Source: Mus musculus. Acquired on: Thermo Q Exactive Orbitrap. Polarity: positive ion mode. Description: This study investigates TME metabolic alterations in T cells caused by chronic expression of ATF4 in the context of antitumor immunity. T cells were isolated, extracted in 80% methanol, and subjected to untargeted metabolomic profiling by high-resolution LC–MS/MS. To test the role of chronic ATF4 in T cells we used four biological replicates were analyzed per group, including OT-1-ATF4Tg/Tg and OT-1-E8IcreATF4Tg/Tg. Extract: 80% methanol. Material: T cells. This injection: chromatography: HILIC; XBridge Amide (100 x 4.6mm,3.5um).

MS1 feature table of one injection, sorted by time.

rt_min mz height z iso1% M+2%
3.38 353.232 1.0e5 - - -
3.38 250.144 7.7e4 - - -
3.38 347.242 7.4e4 - - -
3.38 215.128 6.6e4 - - -
3.38 371.242 6.5e4 - - -
3.38 202.969 6.2e4 - - -
3.38 146.060 5.9e4 - - -
3.38 389.252 5.6e4 - - -
3.38 503.262 5.0e4 - - -
3.38 144.081 4.8e4 - - -
3.38 220.133 3.9e4 - - -
3.38 96.044 3.3e4 - - -
3.38 212.139 3.1e4 - - -
3.41 401.159 5.1e5 1 22 -
3.41 372.238 1.8e5 - - -
3.41 441.152 1.7e5 1 33 -
3.41 313.201 7.3e4 - - -
3.41 329.136 7.3e4 - - -
3.41 102.055 6.9e4 - - -
3.41 118.082 6.2e4 - - -
3.41 255.159 5.8e4 - - -
3.41 155.107 5.1e4 - - -
3.41 141.091 4.8e4 - - -
3.41 285.169 4.6e4 - - -
3.44 132.097 2.9e5 - - -
3.44 345.131 2.6e5 - - -
3.44 324.201 2.4e5 - - -
3.44 239.198 2.3e5 - - -
3.44 186.149 1.9e5 - - -
3.44 123.081 1.7e5 - - -
3.44 247.165 1.7e5 - - -
3.44 434.181 1.3e5 - - -
3.44 458.129 1.3e5 - - -
3.44 278.159 1.1e5 - - -
3.44 119.048 1.1e5 - - -
3.44 290.159 1.0e5 - - -
3.44 329.196 1.0e5 - - -
3.44 218.943 9.3e4 - - -
3.44 295.190 8.8e4 - - -
3.44 566.587 8.6e4 - - -
3.44 331.210 8.5e4 - - -
3.44 357.130 8.1e4 - - -
3.44 387.238 7.4e4 - - -
3.44 181.122 7.2e4 - - -
3.44 213.149 7.1e4 - - -
3.44 90.091 6.8e4 - - -
3.44 463.290 6.7e4 - - -
3.44 121.101 5.7e4 - - -
3.44 145.097 5.6e4 - - -
3.44 295.226 5.6e4 - - -
3.44 137.096 5.2e4 - - -
3.44 169.134 5.1e4 - - -
3.44 174.112 5.0e4 - - -
3.44 419.264 4.8e4 - - -
3.44 139.112 4.6e4 - - -
3.44 289.201 4.6e4 - - -
3.44 142.086 4.4e4 - - -
3.44 297.206 4.2e4 - - -
3.44 171.102 4.1e4 - - -
3.44 115.075 3.7e4 - - -
3.47 271.105 5.7e5 - - -
3.47 215.139 4.8e5 - - -
3.47 330.264 4.0e5 1 17 -
3.47 449.148 3.6e5 - - -
3.47 122.096 3.5e5 - - -
3.47 244.191 2.5e5 - - -
3.47 336.201 1.8e5 - - -
3.47 351.193 1.3e5 - - -
3.47 172.133 1.2e5 - - -
3.47 313.237 9.8e4 - - -
3.47 123.117 9.0e4 - - -
3.47 405.247 8.7e4 - - -
3.47 211.133 7.7e4 - - -
3.47 157.086 7.4e4 - - -
3.47 118.090 6.2e4 - - -
3.47 343.211 5.6e4 - - -
3.47 200.128 4.6e4 - - -
3.47 182.190 4.5e4 - - -
3.47 195.138 3.7e4 - - -
3.47 417.188 3.4e4 - - -
3.50 251.185 4.6e5 - - -
3.50 219.113 3.6e5 - - -
3.50 218.175 2.3e5 - - -
3.50 289.141 1.9e5 - - -
3.50 187.144 1.5e5 - - -
3.50 744.552 1.5e5 1 43 -
3.50 273.168 1.4e5 - - -
3.50 246.170 1.3e5 - - -
3.50 268.212 1.2e5 - - -
3.50 719.540 1.2e5 - - -
3.50 186.112 1.2e5 - - -
3.50 279.159 9.7e4 - - -
3.50 183.102 9.2e4 - - -
3.50 461.214 8.9e4 - - -
3.50 229.143 8.2e4 - - -
3.50 132.111 7.8e4 - - -
3.50 469.327 7.8e4 - - -
3.50 394.244 7.3e4 - - -
3.50 728.602 6.9e4 - - -
3.50 415.173 6.0e4 - - -
